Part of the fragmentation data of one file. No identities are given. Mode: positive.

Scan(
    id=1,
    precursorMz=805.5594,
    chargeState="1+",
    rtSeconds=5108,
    data={109.102: 31, 184.072: 1000, 185.079: 43, 399.255: 32, 489.097: 21, 499.861: 24, 646.493: 24, 664.504: 24, 675.438: 31, 706.464: 23, 746.435: 29, 747.447: 52, 788.531: 58, 805.556: 702}
)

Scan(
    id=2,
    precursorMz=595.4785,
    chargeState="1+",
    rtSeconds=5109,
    data={69.070: 21, 83.086: 31, 97.100: 32, 111.117: 22, 153.090: 41, 165.090: 1000, 166.093: 331, 279.231: 48, 391.354: 44, 405.369: 30, 430.374: 35, 559.471: 51, 560.471: 39, 577.480: 63}
)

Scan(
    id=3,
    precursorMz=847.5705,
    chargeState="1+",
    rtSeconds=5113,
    data={86.097: 36, 184.072: 984, 185.076: 103, 788.482: 37, 829.557: 1000, 830.565: 119, 847.563: 236}
)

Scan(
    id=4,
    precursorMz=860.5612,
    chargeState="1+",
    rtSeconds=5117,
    data={86.095: 81, 184.072: 491, 185.076: 65, 186.073: 24, 442.301: 34, 517.476: 20, 677.473: 55, 678.536: 21, 801.464: 256, 802.471: 42, 842.533: 75, 842.587: 57, 852.076: 35, 860.573: 1000}
)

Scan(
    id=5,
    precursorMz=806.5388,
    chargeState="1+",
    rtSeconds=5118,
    data={86.096: 53, 184.072: 1000, 185.077: 20, 623.462: 56, 647.486: 36, 696.398: 23, 747.451: 171, 748.452: 45, 788.555: 137, 789.543: 38, 806.549: 772}
)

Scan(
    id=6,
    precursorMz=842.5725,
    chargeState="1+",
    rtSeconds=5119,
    data={86.096: 106, 184.072: 1000, 185.073: 25, 524.369: 21, 659.461: 140, 702.468: 21, 742.498: 37, 783.455: 297, 784.460: 44, 806.569: 141, 807.576: 41, 824.575: 269, 825.583: 47, 842.582: 958}
)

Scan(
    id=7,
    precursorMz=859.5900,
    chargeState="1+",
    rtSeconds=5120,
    data={184.073: 725, 185.078: 87, 262.078: 34, 441.293: 26, 516.482: 33, 517.478: 91, 579.364: 27, 594.332: 26, 799.428: 34, 800.460: 52, 801.468: 49, 841.585: 84, 842.519: 32, 859.587: 1000}
)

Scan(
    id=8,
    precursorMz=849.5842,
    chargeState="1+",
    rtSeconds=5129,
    data={61.083: 45, 95.085: 32, 184.042: 34, 184.072: 1000, 185.077: 167, 186.078: 106, 508.239: 24, 625.230: 32, 745.396: 28, 790.488: 41, 791.470: 23, 831.572: 789, 832.581: 121, 849.575: 418}
)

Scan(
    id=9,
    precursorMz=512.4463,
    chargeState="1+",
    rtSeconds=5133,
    data={77.039: 37, 84.081: 971, 95.084: 49, 97.103: 51, 151.148: 37, 165.090: 113, 187.110: 33, 189.161: 46, 204.084: 36, 223.171: 68, 326.019: 42, 362.394: 50, 369.271: 76, 512.446: 1000}
)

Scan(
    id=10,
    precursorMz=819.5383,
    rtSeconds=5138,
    data={86.096: 59, 104.107: 9, 146.981: 10, 184.073: 130, 185.076: 12, 635.458: 18, 636.468: 82, 637.479: 31, 759.456: 22, 760.458: 297, 761.468: 98, 801.578: 9, 802.537: 14, 819.534: 1000}
)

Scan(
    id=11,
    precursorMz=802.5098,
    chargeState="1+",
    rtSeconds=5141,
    data={120.965: 60, 164.007: 106, 184.072: 722, 185.076: 93, 186.077: 56, 643.466: 232, 644.469: 62, 661.480: 115, 741.443: 270, 743.463: 170, 784.490: 733, 784.564: 281, 785.486: 127, 802.513: 1000}
)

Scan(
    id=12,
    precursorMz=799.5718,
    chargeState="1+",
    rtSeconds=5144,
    data={184.073: 857, 185.076: 104, 781.557: 1000, 782.561: 95}
)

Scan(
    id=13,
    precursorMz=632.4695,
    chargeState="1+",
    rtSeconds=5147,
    data={104.106: 548, 105.112: 80, 111.114: 63, 123.076: 80, 124.997: 132, 184.072: 424, 201.159: 83, 213.158: 59, 222.159: 59, 258.104: 67, 309.077: 71, 459.287: 60, 614.444: 68, 632.472: 1000}
)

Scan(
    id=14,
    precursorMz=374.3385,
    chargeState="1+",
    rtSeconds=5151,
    data={69.032: 306, 136.019: 94, 147.118: 88, 151.075: 159, 206.040: 290, 253.093: 44, 255.228: 251, 301.807: 222, 374.338: 1000}
)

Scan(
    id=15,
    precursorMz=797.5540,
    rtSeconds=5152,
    data={184.073: 1000, 779.540: 103, 780.553: 896, 797.546: 57}
)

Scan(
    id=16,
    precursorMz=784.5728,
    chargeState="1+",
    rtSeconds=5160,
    data={86.097: 41, 98.983: 60, 163.148: 44, 184.072: 1000, 185.075: 146, 186.075: 36, 231.151: 34, 245.014: 36, 325.293: 42, 506.353: 31, 766.562: 257, 767.561: 45, 775.513: 43, 784.570: 414}
)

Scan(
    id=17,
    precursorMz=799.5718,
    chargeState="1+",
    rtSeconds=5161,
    data={184.073: 1000, 185.076: 127, 781.557: 896, 782.566: 259, 799.565: 87}
)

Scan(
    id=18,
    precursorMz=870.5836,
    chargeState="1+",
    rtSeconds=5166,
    data={86.097: 325, 184.038: 56, 184.072: 831, 186.073: 66, 367.140: 64, 687.493: 498, 688.494: 129, 793.458: 54, 811.490: 1000, 811.591: 57, 812.491: 185, 834.600: 118, 836.015: 116, 852.613: 242}
)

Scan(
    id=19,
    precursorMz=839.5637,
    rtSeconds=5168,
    data={184.073: 1000, 186.076: 40, 657.505: 60, 780.483: 101, 780.550: 46, 783.469: 43, 806.567: 85, 807.575: 37, 821.022: 36, 821.544: 115, 821.584: 75, 822.019: 36, 822.565: 77, 839.559: 805}
)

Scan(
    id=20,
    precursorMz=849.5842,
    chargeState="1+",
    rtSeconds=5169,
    data={86.097: 23, 184.073: 792, 185.076: 119, 790.495: 29, 831.571: 1000, 832.577: 116, 849.578: 224}
)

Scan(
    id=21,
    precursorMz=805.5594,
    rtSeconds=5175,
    data={86.096: 22, 184.072: 1000, 185.076: 110, 746.477: 33, 787.578: 31, 788.564: 47, 805.555: 453}
)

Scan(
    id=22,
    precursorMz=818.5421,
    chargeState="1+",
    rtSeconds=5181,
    data={71.070: 54, 86.096: 104, 163.013: 70, 184.071: 1000, 501.492: 61, 635.465: 342, 710.517: 59, 759.456: 802, 760.458: 158, 782.568: 72, 784.576: 54, 800.422: 65, 800.479: 76, 800.565: 163}
)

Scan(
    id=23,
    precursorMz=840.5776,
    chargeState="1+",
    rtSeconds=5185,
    data={86.097: 53, 184.072: 1000, 185.075: 32, 401.336: 21, 781.469: 26, 782.557: 33, 806.565: 39, 808.582: 36, 822.563: 47, 823.561: 21, 840.573: 847}
)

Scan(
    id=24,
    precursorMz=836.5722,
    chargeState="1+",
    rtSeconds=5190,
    data={86.097: 96, 104.106: 27, 184.073: 1000, 478.321: 39, 485.322: 42, 494.486: 27, 512.500: 58, 668.390: 60, 777.445: 135, 777.487: 56, 804.549: 39, 818.570: 893, 819.574: 155, 820.548: 35}
)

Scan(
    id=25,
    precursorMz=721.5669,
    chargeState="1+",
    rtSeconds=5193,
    data={86.097: 39, 184.072: 1000, 185.075: 57, 359.257: 56, 364.262: 41, 467.358: 138, 468.361: 25, 538.455: 49, 662.449: 123, 703.571: 31, 721.578: 90}
)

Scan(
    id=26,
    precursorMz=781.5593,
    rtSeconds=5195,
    data={86.097: 40, 104.107: 22, 184.073: 1000, 185.075: 25, 764.557: 519, 781.555: 135}
)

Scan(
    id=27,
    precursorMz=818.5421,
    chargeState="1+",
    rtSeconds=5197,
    data={60.080: 31, 86.096: 246, 104.106: 39, 184.072: 1000, 185.075: 189, 635.460: 85, 636.466: 31, 759.456: 292, 760.446: 39, 768.573: 49, 784.577: 59, 800.532: 66, 800.565: 52, 801.596: 37}
)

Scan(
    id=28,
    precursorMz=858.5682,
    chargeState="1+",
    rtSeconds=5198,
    data={86.096: 67, 184.073: 191, 185.075: 16, 331.094: 9, 514.319: 11, 675.491: 119, 676.495: 11, 781.488: 11, 799.487: 276, 800.487: 27, 808.583: 48, 826.590: 52, 840.584: 63, 858.562: 1000}
)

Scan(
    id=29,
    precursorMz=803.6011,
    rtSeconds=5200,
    data={86.096: 23, 184.073: 1000, 185.075: 106, 621.481: 33, 745.477: 148, 785.588: 921, 786.504: 22, 786.586: 78, 803.594: 90}
)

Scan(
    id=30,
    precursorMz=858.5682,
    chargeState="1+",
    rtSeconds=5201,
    data={87.100: 30, 184.073: 343, 675.488: 107, 698.517: 21, 758.475: 18, 769.621: 16, 793.538: 17, 799.483: 306, 808.588: 98, 814.588: 19, 826.593: 59, 840.597: 73, 841.586: 25, 858.565: 1000}
)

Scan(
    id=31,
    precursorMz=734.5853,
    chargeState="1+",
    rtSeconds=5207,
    data={86.097: 142, 184.072: 1000, 185.075: 58, 243.203: 100, 266.252: 76, 282.280: 103, 448.325: 97, 465.340: 52, 536.509: 62, 554.505: 279, 572.524: 295, 573.523: 352, 689.385: 227, 716.580: 136}
)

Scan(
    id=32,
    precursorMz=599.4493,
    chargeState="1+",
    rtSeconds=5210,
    data={73.065: 851, 85.065: 1000, 105.070: 723, 119.086: 677, 121.100: 851, 133.102: 919, 135.116: 722, 139.110: 604, 151.110: 731, 157.098: 730, 173.130: 665, 175.145: 796, 331.210: 733, 381.273: 609}
)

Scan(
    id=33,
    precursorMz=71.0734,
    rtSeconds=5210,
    data={55.086: 22, 56.050: 1000, 56.098: 25}
)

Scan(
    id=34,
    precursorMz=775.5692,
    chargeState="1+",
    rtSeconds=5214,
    data={104.107: 79, 184.072: 1000, 185.077: 107, 186.075: 26, 519.261: 26, 634.525: 23, 757.557: 48, 775.566: 740}
)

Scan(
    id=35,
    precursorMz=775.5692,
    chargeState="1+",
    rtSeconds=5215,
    data={82.073: 22, 86.096: 42, 87.101: 23, 184.072: 994, 185.075: 182, 519.265: 33, 634.522: 45, 757.554: 71, 775.566: 1000}
)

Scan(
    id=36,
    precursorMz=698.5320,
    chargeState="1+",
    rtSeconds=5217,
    data={86.096: 74, 87.099: 13, 146.981: 34, 184.072: 53, 514.457: 47, 515.460: 209, 518.490: 15, 638.451: 60, 639.454: 605, 640.455: 30, 680.543: 31, 698.528: 1000}
)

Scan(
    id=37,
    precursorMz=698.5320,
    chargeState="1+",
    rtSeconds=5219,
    data={86.096: 60, 87.099: 14, 146.981: 39, 184.073: 68, 262.252: 26, 493.475: 12, 514.457: 30, 515.460: 177, 518.490: 13, 638.453: 66, 639.454: 544, 640.458: 34, 680.541: 32, 698.527: 1000}
)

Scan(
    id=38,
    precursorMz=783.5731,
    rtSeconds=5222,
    data={86.096: 27, 184.072: 1000, 185.076: 44, 765.561: 274, 766.573: 419, 783.564: 93}
)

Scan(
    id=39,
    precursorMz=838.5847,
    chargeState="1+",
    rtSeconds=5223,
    data={86.097: 124, 97.101: 20, 111.041: 26, 184.072: 1000, 185.076: 22, 654.508: 21, 655.490: 196, 778.535: 86, 779.482: 349, 780.486: 43, 806.562: 30, 820.583: 747, 821.586: 90}
)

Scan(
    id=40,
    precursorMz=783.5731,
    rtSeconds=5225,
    data={86.096: 32, 184.073: 1000, 185.075: 42, 765.560: 237, 766.571: 253, 783.564: 22}
)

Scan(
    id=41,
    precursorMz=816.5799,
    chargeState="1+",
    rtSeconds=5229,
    data={86.097: 33, 184.073: 1000, 185.075: 78, 197.077: 31, 243.208: 34, 511.735: 32, 544.327: 45, 552.335: 52, 563.353: 36, 756.553: 125, 784.587: 400, 785.583: 86, 798.582: 119, 816.573: 326}
)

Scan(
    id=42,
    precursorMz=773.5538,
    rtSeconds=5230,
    data={86.096: 50, 184.073: 1000, 185.076: 72, 212.152: 35, 384.261: 40, 385.275: 67, 568.467: 35, 591.436: 36, 641.518: 47, 664.466: 35, 715.434: 109, 723.539: 91, 765.499: 48, 773.549: 405}
)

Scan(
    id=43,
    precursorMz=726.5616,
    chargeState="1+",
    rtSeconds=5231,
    data={86.095: 25, 183.137: 21, 184.073: 1000, 185.077: 158, 427.355: 43, 458.776: 21, 459.771: 53, 502.486: 40, 518.489: 32, 542.468: 29, 543.484: 107, 666.477: 28, 667.473: 131, 668.479: 23}
)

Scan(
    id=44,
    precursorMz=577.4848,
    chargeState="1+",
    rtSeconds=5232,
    data={97.099: 503, 117.068: 1000, 181.197: 729, 197.042: 884, 215.051: 408, 397.145: 61, 559.483: 40}
)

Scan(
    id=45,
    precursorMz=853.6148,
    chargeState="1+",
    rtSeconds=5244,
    data={86.098: 54, 124.999: 63, 161.096: 21, 184.072: 917, 185.074: 56, 414.116: 22, 712.479: 24, 793.516: 24, 807.482: 52, 835.599: 1000, 835.867: 24, 836.602: 94, 853.608: 219}
)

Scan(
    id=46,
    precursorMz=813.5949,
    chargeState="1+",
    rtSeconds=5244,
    data={71.073: 40, 72.076: 69, 124.998: 32, 184.073: 1000, 185.076: 94, 186.076: 98, 647.485: 28, 732.492: 26, 780.543: 52, 781.549: 118, 782.543: 26, 795.578: 686, 796.589: 110, 802.104: 30}
)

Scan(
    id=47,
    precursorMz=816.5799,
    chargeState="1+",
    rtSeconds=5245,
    data={104.104: 25, 117.110: 33, 184.073: 1000, 367.263: 40, 577.333: 44, 756.550: 709, 757.468: 27, 757.554: 84, 758.463: 27, 767.276: 34, 784.508: 26, 784.578: 53, 785.498: 44, 798.592: 62}
)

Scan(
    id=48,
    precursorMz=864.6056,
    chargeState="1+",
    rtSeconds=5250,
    data={184.072: 173, 264.268: 339, 265.269: 239, 266.272: 69, 503.500: 113, 504.503: 127, 520.506: 369, 521.509: 666, 522.513: 1000, 540.523: 76, 684.566: 75, 804.547: 116, 846.616: 836, 847.619: 59}
)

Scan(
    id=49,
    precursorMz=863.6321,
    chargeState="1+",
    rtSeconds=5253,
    data={184.073: 24, 264.268: 193, 265.271: 108, 502.497: 46, 503.500: 115, 520.507: 417, 521.512: 1000, 522.515: 56, 538.519: 30, 539.521: 61, 683.565: 45, 845.617: 597, 846.618: 58}
)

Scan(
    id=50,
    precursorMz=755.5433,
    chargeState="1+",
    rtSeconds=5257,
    data={86.096: 26, 184.073: 1000, 185.076: 144, 755.539: 469}
)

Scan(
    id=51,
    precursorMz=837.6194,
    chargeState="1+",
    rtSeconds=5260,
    data={56.050: 34, 95.085: 33, 138.054: 27, 149.135: 25, 184.073: 793, 185.075: 82, 186.076: 30, 557.441: 24, 805.551: 71, 818.854: 37, 819.606: 1000, 820.590: 78, 820.646: 42, 837.618: 126}
)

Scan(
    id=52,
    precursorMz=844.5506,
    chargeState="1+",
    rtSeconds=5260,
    data={109.064: 106, 184.075: 181, 185.075: 195, 550.321: 80, 572.358: 57, 661.717: 67, 662.475: 298, 662.522: 53, 701.938: 45, 783.521: 50, 785.467: 168, 798.522: 68, 810.595: 44, 844.545: 1000}
)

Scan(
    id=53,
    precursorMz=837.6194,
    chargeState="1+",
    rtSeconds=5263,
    data={184.071: 1000, 184.924: 39, 185.074: 154, 187.077: 31, 697.527: 24, 767.441: 22, 805.549: 63, 806.457: 28, 819.605: 671, 820.602: 86, 820.986: 26, 837.625: 80}
)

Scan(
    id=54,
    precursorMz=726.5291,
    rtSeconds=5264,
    data={95.085: 22, 124.998: 27, 184.072: 1000, 335.256: 117, 392.293: 24, 667.430: 48}
)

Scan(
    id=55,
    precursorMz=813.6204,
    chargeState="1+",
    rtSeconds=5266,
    data={86.096: 46, 184.072: 981, 185.076: 227, 446.314: 24, 518.323: 37, 544.338: 57, 715.541: 21, 754.465: 25, 780.559: 26, 781.555: 40, 783.343: 24, 795.607: 1000, 796.614: 60, 813.627: 131}
)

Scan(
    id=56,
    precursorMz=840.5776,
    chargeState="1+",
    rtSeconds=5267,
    data={86.096: 131, 184.073: 1000, 185.074: 131, 202.051: 62, 233.147: 31, 542.312: 58, 583.293: 35, 635.446: 46, 780.549: 642, 781.563: 65, 790.554: 47, 808.590: 59, 822.596: 179, 840.570: 538}
)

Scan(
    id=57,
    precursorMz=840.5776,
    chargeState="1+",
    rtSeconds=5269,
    data={60.080: 25, 184.073: 1000, 185.051: 26, 185.078: 33, 657.558: 52, 667.517: 25, 741.558: 38, 752.479: 26, 780.552: 608, 781.559: 114, 790.577: 35, 808.586: 35, 822.604: 60, 840.583: 317}
)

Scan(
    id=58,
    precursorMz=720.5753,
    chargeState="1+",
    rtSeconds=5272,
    data={184.073: 1000, 185.076: 142, 720.572: 229}
)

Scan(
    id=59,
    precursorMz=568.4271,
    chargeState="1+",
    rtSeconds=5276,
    data={69.069: 294, 93.069: 461, 119.086: 360, 121.101: 325, 133.100: 318, 157.101: 379, 159.117: 295, 185.132: 287, 197.132: 464, 227.175: 380, 392.306: 462, 476.362: 421, 484.370: 409, 568.427: 1000}
)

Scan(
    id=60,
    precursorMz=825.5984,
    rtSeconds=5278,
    data={184.072: 1000, 808.584: 896}
)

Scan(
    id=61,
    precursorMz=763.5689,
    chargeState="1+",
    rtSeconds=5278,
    data={86.094: 22, 184.072: 1000, 185.076: 153, 763.567: 739}
)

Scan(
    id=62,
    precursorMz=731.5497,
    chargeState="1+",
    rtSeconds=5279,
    data={86.096: 27, 184.072: 1000, 185.075: 194, 186.076: 23, 731.541: 462}
)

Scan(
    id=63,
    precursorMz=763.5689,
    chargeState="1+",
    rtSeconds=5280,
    data={81.071: 20, 86.098: 25, 104.104: 31, 119.085: 20, 124.998: 22, 146.982: 22, 184.073: 1000, 185.077: 201, 391.352: 24, 450.298: 20, 622.486: 124, 623.490: 21, 763.565: 701}
)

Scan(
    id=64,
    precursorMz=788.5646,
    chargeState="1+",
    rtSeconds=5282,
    data={86.097: 41, 184.073: 911, 605.453: 96, 729.444: 103, 756.554: 1000, 757.553: 119}
)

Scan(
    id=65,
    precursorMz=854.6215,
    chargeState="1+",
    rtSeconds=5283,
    data={86.095: 37, 97.104: 29, 104.109: 33, 184.072: 856, 185.077: 103, 186.078: 90, 222.083: 29, 555.398: 22, 836.608: 1000, 837.613: 99, 854.612: 105}
)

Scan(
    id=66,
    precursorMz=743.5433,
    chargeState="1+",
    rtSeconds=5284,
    data={86.096: 48, 124.999: 24, 184.072: 1000, 185.076: 259, 743.540: 536}
)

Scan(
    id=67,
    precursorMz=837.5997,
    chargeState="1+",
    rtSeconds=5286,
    data={184.031: 25, 184.072: 1000, 184.124: 24, 185.077: 114, 805.555: 433, 806.556: 109, 809.460: 26, 818.591: 62, 819.606: 220, 820.445: 30, 820.615: 153}
)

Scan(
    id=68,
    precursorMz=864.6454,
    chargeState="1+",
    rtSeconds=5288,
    data={123.080: 57, 184.073: 391, 256.259: 68, 284.291: 37, 504.505: 36, 522.526: 307, 523.508: 56, 540.534: 1000, 541.539: 32, 541.763: 24, 805.498: 52, 846.636: 422, 847.635: 96, 864.646: 56}
)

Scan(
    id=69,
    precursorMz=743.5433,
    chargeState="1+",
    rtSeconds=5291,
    data={60.081: 21, 86.096: 91, 104.106: 29, 142.047: 20, 184.072: 1000, 185.076: 172, 398.212: 31, 466.185: 27, 743.542: 436}
)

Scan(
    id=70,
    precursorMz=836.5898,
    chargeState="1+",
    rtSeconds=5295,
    data={86.097: 51, 131.083: 20, 184.072: 1000, 777.498: 119, 804.553: 570, 805.557: 38, 818.517: 21, 818.603: 401, 819.606: 40, 836.585: 299}
)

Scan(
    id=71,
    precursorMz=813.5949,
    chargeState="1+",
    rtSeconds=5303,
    data={184.072: 1000, 185.080: 252, 447.329: 138, 781.580: 81, 795.601: 792, 795.665: 53, 796.682: 250, 813.603: 192}
)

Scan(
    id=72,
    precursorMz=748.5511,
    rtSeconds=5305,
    data={86.096: 1000, 498.274: 406}
)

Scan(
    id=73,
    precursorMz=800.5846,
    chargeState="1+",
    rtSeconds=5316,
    data={184.073: 1000, 463.315: 68, 491.267: 22, 518.311: 132, 782.563: 98, 783.674: 26, 791.588: 54, 798.183: 30, 800.574: 547}
)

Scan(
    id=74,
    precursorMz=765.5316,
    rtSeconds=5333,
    data={112.119: 91, 146.980: 92, 184.073: 422, 185.076: 83, 337.268: 250, 483.341: 59, 583.465: 56, 623.507: 98, 624.505: 1000, 625.496: 97, 625.519: 57, 707.461: 167, 751.553: 52, 765.521: 108}
)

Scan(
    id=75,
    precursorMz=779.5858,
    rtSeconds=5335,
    data={60.080: 45, 184.072: 1000, 410.228: 24, 523.287: 31, 596.475: 68}
)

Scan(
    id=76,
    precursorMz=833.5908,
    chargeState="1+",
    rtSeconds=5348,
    data={184.073: 1000, 185.077: 210, 833.587: 826}
)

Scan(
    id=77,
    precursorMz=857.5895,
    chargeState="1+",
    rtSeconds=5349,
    data={60.080: 21, 184.072: 1000, 185.075: 209, 318.275: 20, 741.407: 42, 857.589: 843}
)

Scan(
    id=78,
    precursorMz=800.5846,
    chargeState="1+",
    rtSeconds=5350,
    data={136.060: 111, 184.071: 1000, 352.170: 126, 740.691: 58, 800.578: 165}
)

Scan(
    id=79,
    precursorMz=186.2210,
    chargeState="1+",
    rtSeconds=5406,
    data={41.041: 65, 57.071: 452, 86.098: 70, 130.154: 292, 186.219: 1000}
)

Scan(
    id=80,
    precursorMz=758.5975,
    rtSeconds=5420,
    data={184.073: 1000, 185.076: 145}
)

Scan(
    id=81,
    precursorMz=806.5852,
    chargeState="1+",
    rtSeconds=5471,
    data={184.074: 1000, 563.255: 136, 665.551: 83, 747.503: 73, 806.596: 561}
)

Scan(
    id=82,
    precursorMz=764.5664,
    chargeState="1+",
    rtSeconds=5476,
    data={107.083: 150, 184.064: 115, 186.074: 201, 264.264: 180, 378.271: 241, 387.284: 1000, 388.717: 261, 482.260: 258, 496.328: 637, 510.295: 320, 510.340: 603, 623.534: 184, 634.616: 115, 732.589: 401}
)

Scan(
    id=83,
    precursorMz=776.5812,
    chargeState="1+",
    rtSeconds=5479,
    data={44.051: 93, 184.072: 172, 185.076: 38, 307.299: 49, 385.273: 1000, 386.276: 106, 392.292: 429, 393.296: 37, 508.280: 41, 635.539: 140, 636.542: 23, 758.542: 25, 776.588: 142}
)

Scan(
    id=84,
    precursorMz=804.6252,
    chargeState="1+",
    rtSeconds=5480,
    data={149.123: 497, 184.073: 349, 362.276: 112, 482.260: 165, 523.353: 161, 621.483: 67, 629.552: 49, 663.569: 594, 703.599: 147, 796.626: 153, 804.625: 1000}
)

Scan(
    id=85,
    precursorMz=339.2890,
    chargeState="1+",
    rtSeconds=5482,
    data={41.039: 519, 55.054: 349, 57.070: 811, 69.071: 1000, 70.073: 353, 81.072: 508, 83.085: 849, 97.100: 546, 106.070: 296, 107.085: 623, 139.112: 323, 163.144: 248, 186.217: 424, 339.285: 697}
)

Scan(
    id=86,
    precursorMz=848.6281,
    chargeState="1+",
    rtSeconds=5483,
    data={60.081: 51, 184.073: 1000, 185.074: 104, 186.078: 33, 186.221: 114, 187.223: 52, 534.390: 38, 538.382: 25, 538.406: 22, 789.525: 24, 826.082: 22, 848.622: 592}
)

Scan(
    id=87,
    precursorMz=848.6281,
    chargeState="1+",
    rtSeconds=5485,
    data={184.073: 1000, 185.077: 21, 186.218: 710, 187.192: 124, 187.219: 36, 455.948: 87, 534.394: 27, 665.537: 27, 781.619: 32, 789.533: 64, 848.622: 529}
)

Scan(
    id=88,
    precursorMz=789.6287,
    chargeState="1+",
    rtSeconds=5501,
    data={60.082: 23, 124.997: 40, 184.072: 1000, 185.075: 174, 186.077: 252, 187.082: 43, 432.318: 21, 758.606: 21}
)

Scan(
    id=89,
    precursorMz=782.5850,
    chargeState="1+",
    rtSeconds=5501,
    data={85.100: 57, 118.120: 57, 147.113: 95, 147.979: 49, 184.071: 1000, 185.073: 61, 197.185: 72, 363.270: 53, 599.559: 164, 604.610: 49, 641.573: 216, 723.546: 53, 724.528: 69, 782.574: 583}
)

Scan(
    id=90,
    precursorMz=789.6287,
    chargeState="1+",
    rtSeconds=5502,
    data={86.095: 49, 184.072: 1000, 185.076: 246, 186.077: 179, 188.080: 23, 789.617: 750}
)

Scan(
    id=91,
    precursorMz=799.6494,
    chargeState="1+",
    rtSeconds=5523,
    data={184.072: 1000, 185.076: 101, 799.642: 449}
)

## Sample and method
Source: Homo sapiens
Mass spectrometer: 6545 Q-TOF LC/MS
Project: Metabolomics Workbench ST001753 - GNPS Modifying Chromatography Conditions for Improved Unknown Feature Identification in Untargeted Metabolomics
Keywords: GNPS
Repository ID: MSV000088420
